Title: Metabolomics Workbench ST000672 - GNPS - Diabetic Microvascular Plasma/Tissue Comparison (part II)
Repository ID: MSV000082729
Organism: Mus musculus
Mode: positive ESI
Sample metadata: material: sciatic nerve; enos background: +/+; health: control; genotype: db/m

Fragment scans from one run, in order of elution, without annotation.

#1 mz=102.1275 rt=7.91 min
Product m/z  Int.
58.069       4
60.049       81
60.085       30
74.100       3
102.130      100

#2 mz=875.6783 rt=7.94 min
Product m/z  Int.
184.074      4
689.643      11
690.647      100
817.649      36

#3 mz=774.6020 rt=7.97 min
Product m/z  Int.
184.073      11
633.579      100
774.611      76

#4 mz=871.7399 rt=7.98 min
Product m/z  Int.
184.073      10
632.623      2
633.621      2
633.646      3
650.644      2
651.641      8
674.632      3
674.658      2
686.614      6
692.653      7
795.671      2
812.706      2
813.681      51
854.709      5
868.955      2
871.751      100

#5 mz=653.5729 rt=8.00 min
Product m/z  Int.
245.227      3
263.241      7
264.241      6
353.269      6
354.271      6
355.287      44
356.288      58
379.286      42
380.288      65
381.302      27
382.306      41
407.318      31
408.321      53
410.334      4
547.472      10
548.477      100
575.498      4
576.509      55
635.637      14
636.534      6

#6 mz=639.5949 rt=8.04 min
Product m/z  Int.
337.273      7
338.278      7
339.291      33
340.294      39
341.305      7
342.308      8
604.539      100
622.548      8

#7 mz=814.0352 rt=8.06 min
Product m/z  Int.
125.000      3
184.074      100
632.636      3
633.638      23
650.645      5
651.648      30
795.682      11

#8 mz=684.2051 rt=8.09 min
Product m/z  Int.
147.065      2
207.030      3
221.087      4
266.999      3
281.053      3
324.990      1
341.018      19
355.073      10
400.980      2
429.090      29
445.123      1
489.043      1
684.201      100

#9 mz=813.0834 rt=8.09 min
Product m/z  Int.
184.074      14
264.269      20
282.278      6
368.393      4
614.623      10
632.632      98
650.643      100
794.683      64

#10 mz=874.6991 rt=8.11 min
Product m/z  Int.
184.074      11
689.644      62
816.648      100

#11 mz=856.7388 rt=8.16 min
Product m/z  Int.
184.073      6
264.269      5
265.272      4
311.258      4
339.290      9
395.354      9
423.386      7
646.641      4
656.632      4
657.634      8
658.640      22
659.592      39
674.645      4
675.648      7
676.649      31
677.604      8
694.670      7
780.672      4
838.703      100

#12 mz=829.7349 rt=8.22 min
Product m/z  Int.
184.073      5
264.269      11
265.272      7
619.622      6
630.616      7
631.622      34
633.636      5
648.627      7
649.633      41
667.646      5
794.685      5
811.684      100
812.691      3

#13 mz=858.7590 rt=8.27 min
Product m/z  Int.
184.072      41
185.076      7
264.269      11
265.271      7
615.620      10
632.639      4
633.635      39
651.644      5
661.610      3
673.621      4
678.666      14
695.677      5
696.673      12
794.678      3
794.702      3
795.685      100
812.698      3
813.701      72
823.681      13
840.704      10

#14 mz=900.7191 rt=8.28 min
Product m/z  Int.
88.114       7
184.073      7
264.267      6
265.272      4
615.625      7
632.631      9
633.637      30
651.646      5
715.662      7
794.681      13
795.689      100
812.697      8
813.700      56
842.659      71
900.718      23

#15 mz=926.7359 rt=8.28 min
Product m/z  Int.
184.076      9
507.347      5
508.355      5
659.659      3
677.665      3
794.687      8
795.672      10
812.690      4
813.698      6
821.697      17
838.734      4
839.696      5
843.660      11
866.616      28
868.678      100
926.743      36

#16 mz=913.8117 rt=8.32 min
Product m/z  Int.
102.129      6
264.271      4
265.272      3
556.347      1
614.619      2
615.623      1
616.630      3
632.635      8
633.637      6
634.641      11
650.644      2
652.652      3
794.686      23
795.688      9
796.693      35
812.696      14
813.691      3
813.720      1
814.702      18
830.667      3
913.814      100

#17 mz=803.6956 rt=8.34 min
Product m/z  Int.
184.074      24
661.610      6
662.616      74
803.689      100

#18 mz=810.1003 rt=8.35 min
Product m/z  Int.
184.077      25
264.271      17
278.291      6
339.284      10
361.279      6
390.283      39
392.294      44
417.342      15
419.352      90
421.370      100
519.452      13
520.448      20
544.374      17
548.475      10
605.527      11
605.548      7
612.608      11
626.579      11
630.608      18
630.629      8
662.637      15
669.610      67
750.579      13
751.519      17
791.619      13
792.601      17
792.651      15
792.674      35

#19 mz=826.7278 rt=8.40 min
Product m/z  Int.
184.074      15
264.269      16
278.285      6
628.637      12
646.647      56
664.659      23
685.610      12
808.701      100
815.699      6

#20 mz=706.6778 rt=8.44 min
Product m/z  Int.
59.064       6
184.075      17
263.239      6
265.253      4
407.317      83
409.332      94
435.348      38
573.489      43
601.518      100
671.566      5
689.574      19
706.678      54

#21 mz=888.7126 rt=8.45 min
Product m/z  Int.
184.074      10
703.656      7
830.663      100
888.707      39

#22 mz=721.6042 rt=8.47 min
Product m/z  Int.
59.063       13
184.071      3
282.280      1
321.221      1
341.304      1
606.552      30
704.533      2
721.606      100

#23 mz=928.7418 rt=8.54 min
Product m/z  Int.
184.073      9
845.683      10
870.694      100
928.746      23

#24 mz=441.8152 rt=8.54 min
Product m/z  Int.
163.018      4
293.183      5
321.211      100
379.287      14
441.818      26

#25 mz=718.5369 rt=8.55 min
Product m/z  Int.
184.073      28
282.279      50
308.293      13
313.267      6
339.291      47
396.358      3
421.329      6
547.472      38
577.522      76
599.499      5
603.533      92
700.529      4
718.547      100

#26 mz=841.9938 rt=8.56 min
Product m/z  Int.
184.073      100
660.658      4
661.665      29
678.656      3
679.676      45
815.701      4
817.705      3
823.716      21
837.668      3
838.681      4

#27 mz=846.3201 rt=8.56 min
Product m/z  Int.
125.000      4
184.073      100
185.076      27
186.078      8
661.612      4
843.973      7

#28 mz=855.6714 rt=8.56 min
Product m/z  Int.
184.074      17
661.611      4
683.594      11
713.644      5
714.646      55
807.586      13
844.678      88
845.679      12
855.667      100

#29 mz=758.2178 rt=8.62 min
Product m/z  Int.
147.067      2
184.074      11
207.034      1
221.085      3
267.001      1
281.052      15
295.108      1
322.350      1
326.968      1
335.327      1
339.292      9
341.022      7
355.069      5
364.263      1
367.322      3
369.118      1
369.339      1
392.291      2
395.351      1
415.039      4
420.324      6
429.092      8
462.303      1
503.107      11
617.586      5
660.611      1
758.222      100

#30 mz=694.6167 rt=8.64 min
Product m/z  Int.
395.316      53
397.331      30
407.315      8
409.332      8
421.332      33
423.347      62
561.489      6
575.503      100
579.530      5
589.519      15
676.661      4
677.577      4

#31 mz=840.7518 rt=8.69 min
Product m/z  Int.
264.269      11
292.301      11
642.655      14
660.665      44
678.674      6
822.717      100

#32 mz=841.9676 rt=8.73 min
Product m/z  Int.
184.074      3
264.270      11
265.273      7
643.659      13
660.664      7
661.669      42
679.678      6
823.720      100

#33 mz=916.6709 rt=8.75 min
Product m/z  Int.
184.074      1
711.631      1
733.611      10
857.598      13
858.689      14
913.753      1
916.675      100

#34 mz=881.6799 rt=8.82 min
Product m/z  Int.
184.074      2
676.629      2
697.608      1
698.608      4
709.611      1
739.662      1
740.658      13
821.602      1
822.606      8
833.595      1
844.683      1
866.662      1
867.657      1
870.690      9
871.699      1
881.679      100

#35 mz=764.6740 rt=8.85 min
Product m/z  Int.
55.058       1
74.098       1
83.086       1
100.114      14
102.128      1
184.074      7
185.082      2
186.075      2
309.299      2
310.307      5
311.313      7
339.289      4
340.290      3
340.306      1
411.315      1
579.526      2
623.476      1
623.507      9
706.509      1
706.535      3
706.579      1
729.561      1
747.558      9
747.606      2
762.162      1
762.219      2
762.256      1
764.672      100

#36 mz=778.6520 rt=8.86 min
Product m/z  Int.
88.114       68
184.072      4
221.048      18
387.286      14
389.303      6
425.327      12
461.293      7
473.332      17
507.411      5
519.441      4
521.467      7
547.472      100
549.477      5
551.493      7
575.503      90
605.544      8
637.540      7
637.572      5
663.619      38
725.609      12
743.618      74
760.645      5
761.642      12

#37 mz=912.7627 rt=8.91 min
Product m/z  Int.
184.076      1
279.231      1
339.293      4
451.413      5
575.502      3
595.477      4
597.483      3
599.502      24
601.515      6
613.481      8
615.497      21
617.510      6
623.500      2
689.634      4
715.664      8
733.676      1
809.594      2
825.574      1
852.630      6
853.602      2
854.704      4
877.725      35
895.732      7
912.753      100

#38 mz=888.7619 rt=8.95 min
Product m/z  Int.
339.290      6
340.292      6
425.398      5
426.402      7
427.406      4
571.469      14
573.486      14
575.500      16
589.481      4
591.494      4
597.485      6
599.500      16
601.516      7
689.642      6
690.648      7
691.651      25
703.660      4
709.659      6
830.670      4
835.713      5
853.726      100
871.735      7
888.752      79

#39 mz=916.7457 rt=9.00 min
Product m/z  Int.
184.073      8
601.515      5
858.693      100
881.751      20
899.767      4
916.752      51

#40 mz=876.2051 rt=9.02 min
Product m/z  Int.
125.001      4
184.074      100
185.077      34
186.078      20
690.647      9
872.712      25
873.713      16
876.214      9

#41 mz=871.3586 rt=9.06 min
Product m/z  Int.
184.073      100
185.077      9
868.917      5
869.679      4

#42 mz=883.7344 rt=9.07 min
Product m/z  Int.
184.073      12
711.621      8
835.617      12
872.708      100
873.711      14

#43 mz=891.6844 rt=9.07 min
Product m/z  Int.
504.344      10
573.486      6
574.491      11
575.502      6
576.504      13
590.454      11
591.467      1
599.499      1
600.507      3
601.517      5
602.519      13
604.544      1
618.518      2
689.644      4
707.495      5
707.995      1
824.544      2
838.740      2
851.586      2
855.744      1
856.745      37
872.705      5
873.718      2
874.754      10
891.681      100

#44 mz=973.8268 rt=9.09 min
Product m/z  Int.
184.073      6
872.707      100
873.705      7
874.716      3
973.825      11

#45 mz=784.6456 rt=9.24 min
Product m/z  Int.
184.075      15
264.265      8
282.274      2
321.214      8
337.242      9
390.278      2
393.337      1
395.350      3
504.345      12
505.359      2
511.408      1
531.382      3
586.602      5
590.456      37
591.458      2
599.492      2
600.473      3
601.523      2
604.607      11
604.644      2
643.610      2
696.587      12
702.592      2
725.510      5
766.652      29
784.645      100

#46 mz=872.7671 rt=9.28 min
Product m/z  Int.
86.098       4
125.001      10
184.074      100
184.858      4
184.963      5
185.169      4
504.345      3
608.465      9
689.645      3
869.925      27

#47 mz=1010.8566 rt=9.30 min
Product m/z  Int.
239.238      1
264.268      1
311.258      1
313.275      2
339.292      1
383.282      1
399.276      1
401.291      3
427.306      10
549.488      4
566.551      17
574.555      3
584.560      32
592.567      10
594.581      3
610.579      8
612.591      6
638.608      2
923.749      1
975.842      4
992.850      35
993.856      4
1010.850     100

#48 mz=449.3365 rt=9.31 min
Product m/z  Int.
59.064       48
321.205      13
322.214      2
449.341      100

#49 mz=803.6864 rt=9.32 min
Product m/z  Int.
59.064       4
184.074      3
185.075      1
339.287      1
340.295      2
366.361      1
366.380      1
367.381      2
413.270      9
505.406      1
506.418      1
529.386      1
530.401      2
548.488      1
575.511      1
576.507      3
576.536      1
578.522      2
600.517      1
661.601      1
662.611      14
662.671      1
688.632      26
786.599      1
786.631      4
803.677      100

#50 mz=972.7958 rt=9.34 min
Product m/z  Int.
102.129      6
184.074      12
353.230      6
355.283      7
383.241      17
437.362      9
439.377      9
465.364      6
467.375      60
483.367      7
603.321      6
609.477      5
638.498      7
796.630      4
830.620      12
847.535      7
869.576      6
871.675      9
871.703      6
872.712      100
873.714      69
874.710      6
874.742      5
912.605      6
912.643      18
912.693      6
928.662      13
937.683      6

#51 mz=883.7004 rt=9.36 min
Product m/z  Int.
184.073      11
601.512      4
711.625      8
835.619      14
872.708      100
873.710      16
